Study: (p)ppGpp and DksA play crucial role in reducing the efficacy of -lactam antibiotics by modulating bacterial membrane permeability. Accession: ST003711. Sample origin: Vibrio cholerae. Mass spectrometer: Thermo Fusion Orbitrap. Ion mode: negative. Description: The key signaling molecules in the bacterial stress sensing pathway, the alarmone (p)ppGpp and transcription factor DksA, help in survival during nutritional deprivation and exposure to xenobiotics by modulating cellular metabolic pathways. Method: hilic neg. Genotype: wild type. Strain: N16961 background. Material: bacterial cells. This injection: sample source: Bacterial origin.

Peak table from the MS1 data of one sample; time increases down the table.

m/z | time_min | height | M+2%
167.8775 | 6.76 | 1.7e4 | -
169.8771 | 6.76 | 1.5e4 | -
146.0246 | 6.76 | 1.1e4 | -
266.8169 | 6.76 | 9.8e3 | -
504.7870 | 6.76 | 9.2e3 | -
390.8358 | 6.76 | 9.1e3 | -
480.7424 | 6.76 | 7.8e3 | -
143.9913 | 6.76 | 7.3e3 | -
95.0249 | 6.76 | 7.2e3 | -
230.8403 | 6.76 | 6.9e3 | -
127.0763 | 6.76 | 6.4e3 | -
213.1497 | 6.76 | 5.8e3 | -
137.9178 | 6.76 | 5.7e3 | -
177.0920 | 6.76 | 5.0e3 | -
178.8404 | 6.79 | 1.2e4 | -
91.0300 | 6.79 | 1.1e4 | -
346.7887 | 6.79 | 1.0e4 | -
510.8599 | 6.79 | 9.7e3 | -
600.7665 | 6.79 | 8.0e3 | -
294.1793 | 6.79 | 6.9e3 | -
560.7482 | 6.79 | 6.9e3 | -
94.9804 | 6.79 | 6.9e3 | -
110.0358 | 6.79 | 6.7e3 | -
92.0252 | 6.79 | 6.6e3 | -
167.9832 | 6.79 | 5.7e3 | -
356.7234 | 6.79 | 5.5e3 | -
144.0665 | 6.79 | 5.1e3 | -
156.0012 | 6.79 | 5.1e3 | -
92.9278 | 6.82 | 2.6e4 | -
346.9645 | 6.82 | 8.8e3 | -
158.9116 | 6.82 | 7.3e3 | -
262.8456 | 6.82 | 7.0e3 | -
624.7465 | 6.82 | 6.2e3 | -
273.0319 | 6.85 | 2.1e4 | -
118.9694 | 6.85 | 2.1e4 | -
174.9924 | 6.85 | 1.1e4 | -
328.8173 | 6.85 | 1.1e4 | -
584.7925 | 6.85 | 8.6e3 | -
372.8644 | 6.85 | 6.6e3 | -
171.8742 | 6.85 | 6.2e3 | -
208.9347 | 6.85 | 6.0e3 | -
256.8821 | 6.85 | 5.8e3 | -
169.0869 | 6.85 | 5.7e3 | -
264.8429 | 6.85 | 5.4e3 | -
470.8415 | 6.85 | 5.2e3 | -
322.7441 | 6.85 | 5.1e3 | -
192.9586 | 6.85 | 5.0e3 | -
106.0409 | 6.88 | 2.7e4 | -
109.0406 | 6.88 | 1.7e4 | -
178.8429 | 6.88 | 1.5e4 | -
246.8143 | 6.88 | 1.0e4 | -
125.0355 | 6.88 | 8.3e3 | -
378.2279 | 6.88 | 7.0e3 | -
578.7194 | 6.88 | 6.8e3 | -
87.0450 | 6.88 | 6.5e3 | -
93.0093 | 6.88 | 6.2e3 | -
160.9113 | 6.88 | 6.2e3 | -
102.9566 | 6.88 | 6.2e3 | -
212.8741 | 6.88 | 6.0e3 | -
127.0148 | 6.88 | 5.8e3 | -
586.7903 | 6.88 | 5.3e3 | -
701.1917 | 6.91 | 2.3e4 | -
99.0062 | 6.91 | 2.1e4 | -
254.8848 | 6.91 | 1.8e4 | -
325.0212 | 6.91 | 1.2e4 | -
300.9767 | 6.91 | 1.1e4 | -
330.8147 | 6.91 | 8.1e3 | -
124.0402 | 6.91 | 6.8e3 | -
97.0405 | 6.91 | 6.4e3 | -
344.8487 | 6.91 | 6.1e3 | -
326.1879 | 6.91 | 5.3e3 | -
162.9398 | 6.91 | 5.3e3 | -
218.0065 | 6.91 | 5.1e3 | -
153.0304 | 6.91 | 5.0e3 | -
725.2362 | 6.94 | 4.7e4 | -
227.0440 | 6.94 | 3.4e4 | -
823.2133 | 6.94 | 1.3e4 | -
150.0018 | 6.94 | 1.2e4 | -
180.8399 | 6.94 | 9.4e3 | -
112.8959 | 6.94 | 8.1e3 | -
526.7690 | 6.94 | 6.7e3 | -
360.9325 | 6.94 | 5.3e3 | -
161.9445 | 6.94 | 5.2e3 | -
278.9293 | 6.96 | 2.1e4 | -
176.8433 | 6.96 | 1.8e4 | -
310.8513 | 6.96 | 8.1e3 | -
158.0821 | 6.96 | 6.0e3 | -
171.0664 | 6.96 | 5.8e3 | -
343.9950 | 6.96 | 5.2e3 | -
221.0667 | 6.96 | 5.0e3 | -
270.8588 | 6.99 | 4.0e4 | -
134.9255 | 6.99 | 1.6e4 | -
236.9186 | 6.99 | 1.4e4 | -
272.8562 | 6.99 | 1.4e4 | -
326.8252 | 6.99 | 1.3e4 | -
370.8150 | 6.99 | 9.5e3 | -
334.8958 | 6.99 | 8.9e3 | -
228.8481 | 6.99 | 8.9e3 | -
368.8932 | 6.99 | 8.8e3 | -
269.2488 | 6.99 | 8.1e3 | -
191.1077 | 6.99 | 6.0e3 | -
272.8380 | 6.99 | 5.1e3 | -
446.7637 | 6.99 | 5.0e3 | -
640.7199 | 6.99 | 5.0e3 | -
252.8926 | 7.02 | 4.2e4 | -
296.8825 | 7.02 | 2.6e4 | -
370.8334 | 7.02 | 2.3e4 | -
160.9492 | 7.02 | 2.0e4 | -
236.8613 | 7.02 | 1.9e4 | -
334.8384 | 7.02 | 1.8e4 | -
432.8154 | 7.02 | 1.5e4 | -
530.7926 | 7.02 | 1.5e4 | -
116.9594 | 7.02 | 1.2e4 | -
424.8025 | 7.02 | 1.1e4 | -
254.8907 | 7.02 | 9.3e3 | -
372.8126 | 7.02 | 6.6e3 | -
298.8806 | 7.02 | 6.2e3 | -
328.8227 | 7.02 | 6.1e3 | -
354.8201 | 7.02 | 5.9e3 | -
362.8201 | 7.02 | 5.0e3 | -
350.8697 | 7.05 | 3.4e4 | -
394.8595 | 7.05 | 2.8e4 | -
156.9654 | 7.05 | 2.4e4 | -
448.8468 | 7.05 | 2.3e4 | -
492.8369 | 7.05 | 1.9e4 | -
546.8239 | 7.05 | 1.4e4 | -
468.8104 | 7.05 | 1.3e4 | -
282.8856 | 7.05 | 1.0e4 | -
352.8676 | 7.05 | 9.8e3 | -
726.7470 | 7.05 | 9.1e3 | -
450.8450 | 7.05 | 7.9e3 | -
396.8577 | 7.05 | 7.7e3 | -
434.8310 | 7.05 | 7.1e3 | -
674.7751 | 7.05 | 6.9e3 | -
378.8646 | 7.08 | 4.5e4 | -
156.9666 | 7.08 | 4.4e4 | -
280.8876 | 7.08 | 3.9e4 | -
157.0137 | 7.08 | 3.2e4 | -
156.4687 | 7.08 | 3.1e4 | -
157.5145 | 7.08 | 3.1e4 | -
688.7906 | 7.08 | 2.0e4 | -
118.9306 | 7.08 | 1.9e4 | -
590.8140 | 7.08 | 1.8e4 | -
564.7898 | 7.08 | 1.8e4 | -
288.8875 | 7.08 | 1.5e4 | -
644.8011 | 7.08 | 1.4e4 | -
380.8627 | 7.08 | 1.3e4 | -
592.8120 | 7.08 | 8.4e3 | -
370.8514 | 7.08 | 8.3e3 | -
144.9543 | 7.08 | 8.2e3 | -
120.9276 | 7.08 | 8.2e3 | -
630.7847 | 7.08 | 7.0e3 | -
136.9415 | 7.08 | 6.3e3 | -
100.9645 | 7.08 | 6.1e3 | -
336.8541 | 7.08 | 6.0e3 | -
272.8745 | 7.08 | 6.0e3 | -
151.0610 | 7.08 | 5.7e3 | -
648.7511 | 7.08 | 5.4e3 | -
134.9433 | 7.11 | 5.5e4 | -
574.8187 | 7.11 | 5.4e4 | -
324.9138 | 7.11 | 5.3e4 | -
632.8606 | 7.11 | 5.0e4 | -
648.8745 | 7.11 | 5.0e4 | -
786.7868 | 7.11 | 4.6e4 | -
396.8939 | 7.11 | 3.5e4 | -
476.8416 | 7.11 | 3.5e4 | -
356.9414 | 7.11 | 3.5e4 | -
770.7732 | 7.11 | 3.3e4 | -
744.8535 | 7.11 | 3.3e4 | -
330.8981 | 7.11 | 3.2e4 | -
242.9504 | 7.11 | 3.2e4 | -
674.7938 | 7.11 | 3.1e4 | -
426.8776 | 7.11 | 3.1e4 | -
422.8908 | 7.11 | 3.0e4 | -
139.9755 | 7.11 | 3.0e4 | -
384.8672 | 7.11 | 2.9e4 | -
286.8901 | 7.11 | 2.9e4 | -
298.9170 | 7.11 | 2.7e4 | -
576.8169 | 7.11 | 2.6e4 | -
454.9178 | 7.11 | 2.5e4 | -
772.7711 | 7.11 | 2.4e4 | -
354.9246 | 7.11 | 2.3e4 | -
428.8750 | 7.11 | 2.2e4 | -
157.5157 | 7.11 | 2.2e4 | -
650.8541 | 7.11 | 2.2e4 | -
552.8765 | 7.11 | 2.1e4 | -
690.8080 | 7.11 | 2.1e4 | -
482.8442 | 7.11 | 2.0e4 | -
662.7671 | 7.11 | 1.9e4 | -
536.8632 | 7.11 | 1.8e4 | -
160.9930 | 7.11 | 1.8e4 | -
590.8499 | 7.11 | 1.7e4 | -
786.7675 | 7.11 | 1.7e4 | -
412.9076 | 7.11 | 1.7e4 | -
524.8546 | 7.11 | 1.6e4 | -
634.8400 | 7.11 | 1.6e4 | -
840.7548 | 7.11 | 1.5e4 | -
226.9367 | 7.11 | 1.5e4 | -
386.8647 | 7.11 | 1.5e4 | -
143.9704 | 7.11 | 1.5e4 | -
484.8419 | 7.11 | 1.5e4 | -
380.8801 | 7.11 | 1.5e4 | -
566.7874 | 7.11 | 1.4e4 | -
454.8995 | 7.11 | 1.4e4 | -
624.8111 | 7.11 | 1.3e4 | -
478.8397 | 7.11 | 1.3e4 | -
212.9574 | 7.11 | 1.3e4 | -
742.7785 | 7.11 | 1.3e4 | -
658.7794 | 7.11 | 1.2e4 | -
664.7647 | 7.11 | 1.2e4 | -
526.8523 | 7.11 | 1.2e4 | -
690.7887 | 7.11 | 1.2e4 | -
592.8308 | 7.11 | 1.1e4 | -
230.9236 | 7.11 | 1.1e4 | -
478.8575 | 7.11 | 1.1e4 | -
884.7435 | 7.11 | 1.1e4 | -
314.8849 | 7.11 | 1.1e4 | -
282.9032 | 7.11 | 1.1e4 | -
438.8857 | 7.11 | 1.0e4 | -
314.9308 | 7.11 | 1.0e4 | -
762.7419 | 7.11 | 9.3e3 | -
256.9473 | 7.11 | 8.8e3 | -
560.8029 | 7.11 | 8.4e3 | -
756.7570 | 7.11 | 8.3e3 | -
97.9771 | 7.11 | 7.8e3 | -
744.7763 | 7.11 | 7.7e3 | -
580.8210 | 7.11 | 7.2e3 | -
412.8622 | 7.11 | 7.1e3 | -
232.9207 | 7.11 | 5.8e3 | -
582.8189 | 7.11 | 5.4e3 | -
624.8293 | 7.11 | 5.0e3 | -
157.0152 | 7.14 | 4.8e4 | -
114.9801 | 7.14 | 4.3e4 | -
134.9444 | 7.14 | 1.0e4 | -
528.8320 | 7.14 | 9.1e3 | -
156.8751 | 7.14 | 8.6e3 | -
630.9025 | 7.14 | 7.7e3 | -
264.9610 | 7.14 | 7.4e3 | -
728.7619 | 7.14 | 6.8e3 | -
156.9082 | 7.14 | 6.6e3 | -
494.8535 | 7.14 | 6.4e3 | -
490.9147 | 7.17 | 5.2e4 | -
322.9554 | 7.17 | 4.0e4 | -
572.8605 | 7.17 | 3.2e4 | -
474.8833 | 7.17 | 2.8e4 | -
670.8376 | 7.17 | 2.6e4 | -
532.9254 | 7.17 | 2.3e4 | -
394.9357 | 7.17 | 2.1e4 | -
420.9325 | 7.17 | 1.9e4 | -
436.9461 | 7.17 | 1.7e4 | -
352.2132 | 7.17 | 5.4e3 | -
224.9783 | 7.20 | 5.3e4 | -
240.9922 | 7.20 | 3.3e4 | -
224.1657 | 7.20 | 1.8e4 | -
178.9727 | 7.23 | 5.3e4 | -
346.9740 | 7.23 | 4.0e4 | -
232.9656 | 7.23 | 2.5e4 | -
368.9769 | 7.26 | 3.9e4 | -
320.9711 | 7.26 | 3.5e4 | -
260.9760 | 7.26 | 3.2e4 | -
402.9745 | 7.26 | 2.8e4 | -
428.9772 | 7.26 | 2.3e4 | -
598.9554 | 7.26 | 2.3e4 | -
712.9631 | 7.26 | 1.9e4 | -
628.9663 | 7.26 | 1.8e4 | -
238.9683 | 7.26 | 1.7e4 | -
518.9675 | 7.26 | 1.2e4 | -
450.9800 | 7.29 | 5.5e4 | -
282.9579 | 7.29 | 4.4e4 | -
446.9820 | 7.29 | 4.1e4 | -
348.9663 | 7.29 | 3.2e4 | -
446.9639 | 7.29 | 2.7e4 | -
600.9707 | 7.29 | 2.6e4 | -
140.9746 | 7.29 | 2.5e4 | -
141.0562 | 7.29 | 2.4e4 | -
102.9566 | 7.29 | 2.3e4 | -
468.9464 | 7.29 | 2.2e4 | -
140.9193 | 7.29 | 2.2e4 | -
802.9539 | 7.29 | 2.1e4 | -
512.9723 | 7.29 | 1.9e4 | -
314.9689 | 7.29 | 1.9e4 | -
658.9757 | 7.29 | 1.5e4 | -
100.0095 | 7.29 | 1.4e4 | -
140.9831 | 7.29 | 1.3e4 | -
586.9746 | 7.32 | 5.1e4 | -
673.0282 | 7.32 | 3.2e4 | -
567.9859 | 7.32 | 3.1e4 | -
620.9680 | 7.32 | 3.1e4 | -
884.9569 | 7.32 | 2.8e4 | -
430.9692 | 7.32 | 2.5e4 | -
550.9496 | 7.32 | 2.4e4 | -
144.0243 | 7.32 | 2.4e4 | -
222.9789 | 7.32 | 2.3e4 | -
830.9489 | 7.32 | 2.3e4 | -
171.0274 | 7.32 | 2.2e4 | -
141.0864 | 7.32 | 2.2e4 | -
84.9905 | 7.32 | 2.2e4 | -
606.9707 | 7.32 | 2.1e4 | -
512.9868 | 7.32 | 1.8e4 | -
398.9878 | 7.32 | 1.6e4 | -
528.9673 | 7.32 | 1.5e4 | -
126.9834 | 7.32 | 1.3e4 | -
919.9601 | 7.32 | 1.3e4 | -
504.9715 | 7.32 | 1.3e4 | -
702.9709 | 7.34 | 5.1e4 | -
661.9701 | 7.34 | 4.6e4 | -
784.9748 | 7.34 | 4.4e4 | -
198.9755 | 7.34 | 4.3e4 | -
142.9959 | 7.34 | 4.0e4 | -
577.0097 | 7.34 | 3.7e4 | -
912.9520 | 7.34 | 3.6e4 | -
140.9925 | 7.34 | 3.5e4 | -
647.9729 | 7.34 | 2.7e4 | -
682.9739 | 7.34 | 2.3e4 | -
942.9984 | 7.34 | 2.1e4 | -
994.9558 | 7.34 | 2.0e4 | -
553.0118 | 7.34 | 1.9e4 | -
662.4714 | 7.34 | 1.7e4 | -
610.9708 | 7.34 | 1.4e4 | -
686.0177 | 7.37 | 5.4e4 | -
821.5057 | 7.37 | 5.3e4 | -
813.9956 | 7.37 | 5.1e4 | -
838.0443 | 7.37 | 5.0e4 | -
594.9902 | 7.37 | 4.8e4 | -
141.4618 | 7.37 | 4.8e4 | -
920.0469 | 7.37 | 4.7e4 | -
792.4837 | 7.37 | 4.3e4 | -
768.5232 | 7.37 | 4.3e4 | -
710.4812 | 7.37 | 4.3e4 | -
878.9606 | 7.37 | 4.2e4 | -
803.9628 | 7.37 | 3.9e4 | -
955.9882 | 7.37 | 3.8e4 | -
802.0145 | 7.37 | 3.8e4 | -
140.9773 | 7.37 | 3.7e4 | -
82.0032 | 7.37 | 3.6e4 | -
872.0381 | 7.37 | 3.5e4 | -
545.9727 | 7.37 | 3.3e4 | -
796.9582 | 7.37 | 3.2e4 | -
714.9550 | 7.37 | 3.2e4 | -
266.9631 | 7.37 | 3.1e4 | -
913.0380 | 7.37 | 3.1e4 | -
954.0411 | 7.37 | 2.9e4 | -
831.0361 | 7.37 | 2.8e4 | -
632.9523 | 7.37 | 2.7e4 | -
609.4898 | 7.37 | 2.6e4 | -
387.1221 | 7.37 | 2.6e4 | -
141.0537 | 7.37 | 2.5e4 | -
764.9771 | 7.37 | 2.3e4 | -
787.9884 | 7.37 | 2.2e4 | -
683.9820 | 7.37 | 2.2e4 | -
386.9323 | 7.37 | 1.6e4 | -
140.8335 | 7.37 | 1.3e4 | -
944.0079 | 7.40 | 5.2e4 | -
914.9867 | 7.40 | 4.9e4 | -
761.0130 | 7.40 | 4.9e4 | -
937.0006 | 7.40 | 4.9e4 | -
947.0327 | 7.40 | 4.5e4 | -
884.0185 | 7.40 | 4.1e4 | -
897.5309 | 7.40 | 3.9e4 | -
918.9804 | 7.40 | 3.9e4 | -
895.9982 | 7.40 | 3.7e4 | -
364.9610 | 7.40 | 3.7e4 | -
751.4820 | 7.40 | 3.7e4 | -
225.1108 | 7.40 | 3.4e4 | -
575.4953 | 7.40 | 3.3e4 | -
866.9785 | 7.40 | 3.2e4 | -
727.5212 | 7.40 | 3.1e4 | -
166.9937 | 7.40 | 3.1e4 | -
885.9653 | 7.40 | 3.0e4 | -
903.5088 | 7.40 | 3.0e4 | -
691.4925 | 7.40 | 2.9e4 | -
628.4776 | 7.40 | 2.9e4 | -
669.4791 | 7.40 | 2.8e4 | -
828.9912 | 7.40 | 2.7e4 | -
961.5494 | 7.40 | 2.7e4 | -
691.2091 | 7.40 | 2.3e4 | -
769.0105 | 7.40 | 2.2e4 | -
676.9927 | 7.40 | 2.1e4 | -
143.9912 | 7.40 | 1.9e4 | -
594.9758 | 7.40 | 1.7e4 | -
785.4765 | 7.40 | 1.6e4 | -
546.9623 | 7.40 | 1.5e4 | -
617.2253 | 7.40 | 1.4e4 | -
697.9568 | 7.40 | 1.1e4 | -
804.4652 | 7.40 | 1.0e4 | -
303.6104 | 7.43 | 5.5e4 | -
306.4459 | 7.43 | 5.3e4 | -
746.9870 | 7.43 | 5.0e4 | -
705.9851 | 7.43 | 4.8e4 | -
664.9834 | 7.43 | 4.5e4 | -
389.0606 | 7.43 | 4.2e4 | -
282.9758 | 7.43 | 4.2e4 | -
385.0077 | 7.43 | 4.2e4 | -
582.9806 | 7.43 | 3.6e4 | -
140.9639 | 7.43 | 3.0e4 | -
528.9855 | 7.43 | 3.0e4 | -
222.1364 | 7.43 | 2.9e4 | -
141.1165 | 7.43 | 2.7e4 | -
141.0691 | 7.43 | 2.7e4 | -
799.0005 | 7.43 | 2.6e4 | -
